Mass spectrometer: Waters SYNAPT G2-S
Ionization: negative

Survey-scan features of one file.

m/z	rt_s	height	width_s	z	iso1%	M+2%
341.195	423	6.3e2	24	-	-	-
485.239	423	6.0e2	45	-	-	-
487.288	423	4.8e2	61	-	-	-
456.269	423	3.9e2	40	-	-	-
397.167	428	1.1e3	24	-	-	-
285.170	428	1.1e3	69	-	-	-
457.166	428	1.1e3	20	-	-	-
491.321	428	1.0e3	20	-	-	-
238.077	428	8.9e2	24	-	-	-
491.226	428	8.2e2	60	-	-	-
443.263	428	7.8e2	28	-	-	-
453.248	428	7.6e2	40	-	-	-
229.036	428	6.2e2	20	-	-	-
433.242	428	4.8e2	48	-	-	-
478.265	428	4.8e2	32	-	-	-
561.262	428	2.9e2	25	-	-	-
267.159	431	8.9e2	49	-	-	-
369.228	431	8.3e2	94	-	-	-
577.262	431	7.9e2	29	-	-	-
327.217	431	7.2e2	33	-	-	-
489.303	431	4.8e2	17	-	-	-
337.202	431	4.6e2	49	-	-	-
357.191	431	4.5e2	28	-	-	-
331.191	431	3.2e2	20	-	-	-
355.248	435	9.2e2	37	-	-	-
469.280	435	8.8e2	52	-	-	-
289.141	435	3.3e2	20	-	-	-
212.002	435	2.9e2	89	-	-	-
239.085	435	2.7e2	43	-	-	-
447.253	439	1.1e3	25	-	-	-
333.192	439	8.0e2	15	-	-	-
501.303	439	6.5e2	40	-	-	-
481.279	439	5.9e2	61	-	-	-
459.257	439	5.2e2	24	-	-	-
277.143	443	1.1e3	35	-	-	-
457.280	443	7.9e2	33	-	-	-
337.163	443	4.8e2	20	-	-	-
197.155	443	4.4e2	28	-	-	-
355.211	443	4.4e2	32	-	-	-
375.216	443	1.7e2	28	-	-	-
281.177	448	7.8e2	32	-	-	-
483.295	448	3.8e2	33	-	-	-
154.947	448	3.8e2	33	-	-	-
471.257	451	1.1e3	16	-	-	-
227.128	451	1.1e3	25	-	-	-
209.154	451	8.8e2	16	-	-	-
503.321	451	6.0e2	36	-	-	-
335.186	451	4.1e2	33	-	-	-
268.869	451	3.1e2	36	-	-	-
303.158	451	2.4e2	23	-	-	-
371.207	451	2.1e2	25	-	-	-
515.271	456	6.9e2	15	-	-	-
361.223	456	6.0e2	36	-	-	-
359.210	456	2.3e2	33	-	-	-
246.074	456	2.1e2	41	-	-	-
184.915	456	1.7e2	36	-	-	-
257.175	459	1.1e3	20	-	-	-
279.159	459	5.7e2	40	-	-	-
367.249	459	2.0e2	23	-	-	-
283.191	463	4.3e2	23	-	-	-
295.191	463	3.6e2	23	-	-	-
309.207	463	2.9e2	33	-	-	-
485.310	468	2.8e2	31	-	-	-
423.239	468	2.0e2	40	-	-	-
279.615	471	8.2e2	36	2	34	-
150.916	471	5.1e2	36	-	-	-
187.942	471	3.0e2	20	-	-	-
238.836	471	2.5e2	33	-	-	-
306.824	471	2.0e2	36	-	-	-
393.171	476	1.1e3	33	1	24	-
307.194	476	4.5e2	69	-	-	-
183.012	476	3.7e2	16	-	-	-
339.164	476	3.1e2	35	-	-	-
344.866	476	2.5e2	28	-	-	-
468.897	476	2.3e2	59	-	-	-
465.101	476	1.8e2	44	-	-	-
241.180	479	4.6e2	15	-	-	-
323.190	479	3.7e2	33	-	-	-
113.990	479	1.8e2	51	-	-	-
656.882	479	1.6e2	40	-	-	-
235.925	479	1.6e2	33	-	-	-
375.237	484	9.3e2	15	-	-	-
355.192	484	1.6e2	31	-	-	-
480.272	484	1.5e2	28	-	-	-
192.928	487	4.7e2	117	-	-	-
240.910	487	4.2e2	48	-	-	-
250.840	487	2.6e2	31	-	-	-
160.936	487	1.7e2	40	-	-	-
411.238	491	3.6e2	28	-	-	-
238.079	491	1.7e2	40	-	-	-
546.833	491	1.6e2	44	-	-	-
337.184	491	1.5e2	51	-	-	-
231.932	496	3.7e2	56	-	-	-
353.179	496	3.3e2	21	-	-	-
101.924	496	1.5e2	40	-	-	-
315.253	499	1.1e3	12	-	-	-
485.278	499	1.1e3	20	-	-	-
343.249	499	1.0e3	20	-	-	-
311.222	499	4.4e2	35	-	-	-
437.218	499	4.1e2	87	-	-	-
176.860	499	2.4e2	77	-	-	-
295.137	504	3.7e2	40	-	-	-
400.910	504	2.2e2	40	-	-	-
218.854	504	1.9e2	36	-	-	-
146.938	507	6.3e2	149	-	-	-
529.303	507	6.0e2	25	-	-	-
102.949	507	3.7e2	124	-	-	-
478.848	507	2.9e2	35	-	-	-
174.864	512	4.4e2	43	-	-	-
208.825	512	2.2e2	44	-	-	-
262.911	512	1.6e2	25	-	-	-
284.839	512	1.3e2	25	-	-	-
269.212	515	5.1e2	15	-	-	-
341.179	515	3.2e2	28	-	-	-
335.225	515	2.1e2	36	-	-	-
251.132	519	7.4e2	16	-	-	-
281.124	519	6.0e2	15	-	-	-
333.135	519	2.3e2	56	-	-	-
435.205	524	9.4e2	25	-	-	-
313.237	524	8.2e2	35	-	-	-
473.279	524	5.6e2	28	1	34	-
395.246	524	3.8e2	31	-	-	-
138.910	524	1.5e2	31	-	-	-
343.248	527	8.8e2	21	-	-	-
309.172	527	6.9e2	44	-	-	-
473.283	527	3.7e2	56	-	-	-
260.916	527	3.0e2	121	-	-	-
258.915	527	2.9e2	84	-	-	-
349.203	527	2.8e2	28	-	-	-
194.924	532	4.2e2	33	-	-	-
312.171	532	2.6e2	56	-	-	-
172.991	532	1.5e2	32	-	-	-
283.139	535	4.2e2	28	-	-	-
588.892	535	4.1e2	36	-	-	-
307.193	535	3.8e2	28	-	-	-
328.903	540	7.4e2	117	-	-	-
337.204	540	4.1e2	64	-	-	-
305.084	540	2.0e2	20	-	-	-
212.910	540	1.9e2	28	-	-	-
264.160	543	1.1e3	12	-	-	-
330.899	543	3.4e2	76	-	-	-
267.143	543	2.0e2	88	-	-	-
196.902	547	3.5e2	61	-	-	-
354.827	547	2.4e2	48	-	-	-
160.936	547	2.2e2	45	-	-	-
266.150	555	4.3e2	104	-	-	-
464.878	555	2.0e2	89	-	-	-
396.890	560	8.6e2	76	-	-	-
190.928	560	8.3e2	48	-	-	-
326.903	560	7.5e2	41	-	-	-
400.907	560	6.0e2	21	-	-	-
213.015	560	5.0e2	72	-	-	-
435.205	560	4.1e2	17	-	-	-
250.840	560	3.0e2	53	-	-	-
407.186	563	5.7e2	57	-	-	-
177.903	563	4.9e2	81	-	-	-
279.163	563	4.8e2	53	-	-	-
682.812	563	3.6e2	25	-	-	-
400.830	563	3.4e2	57	-	-	-
398.884	563	3.2e2	25	-	-	-
700.779	563	2.0e2	35	-	-	-
118.927	568	9.8e2	53	-	-	-
546.835	568	6.4e2	57	-	-	-
377.273	568	6.2e2	45	-	-	-
630.795	568	5.7e2	61	-	-	-
698.780	568	4.3e2	61	-	-	-
100.926	568	4.0e2	116	-	-	-
272.883	568	3.5e2	76	-	-	-
578.867	568	3.5e2	89	-	-	-
196.869	568	3.5e2	81	-	-	-
800.716	568	3.0e2	57	-	-	-
107.051	568	2.3e2	37	-	-	-
132.900	568	2.2e2	68	-	-	-
516.825	568	1.9e2	37	-	-	-
494.820	572	9.1e2	57	-	-	-
394.889	572	8.2e2	70	-	-	-
478.847	572	6.2e2	81	-	-	-
300.810	572	5.8e2	48	-	-	-
258.915	572	5.1e2	52	-	-	-
368.797	572	4.5e2	37	-	-	-
217.854	572	4.5e2	33	-	-	-
195.906	572	4.3e2	56	-	-	-
730.730	572	4.3e2	68	-	-	-
154.947	572	4.3e2	109	-	-	-
452.758	572	4.1e2	52	-	-	-
724.869	572	3.5e2	60	-	-	-
176.895	572	3.5e2	68	-	-	-
688.751	572	3.3e2	32	-	-	-
378.753	572	3.3e2	35	-	-	-
384.862	572	3.1e2	24	-	-	-
101.942	572	3.1e2	85	-	-	-
218.853	572	2.8e2	24	-	-	-
484.792	572	2.8e2	52	-	-	-
804.667	572	2.8e2	48	-	-	-
272.820	572	2.7e2	37	-	-	-
732.729	572	2.5e2	44	-	-	-
171.947	572	2.4e2	33	-	-	-
646.855	572	2.4e2	85	-	-	-
762.679	572	2.2e2	76	-	-	-
774.715	572	2.0e2	40	-	-	-
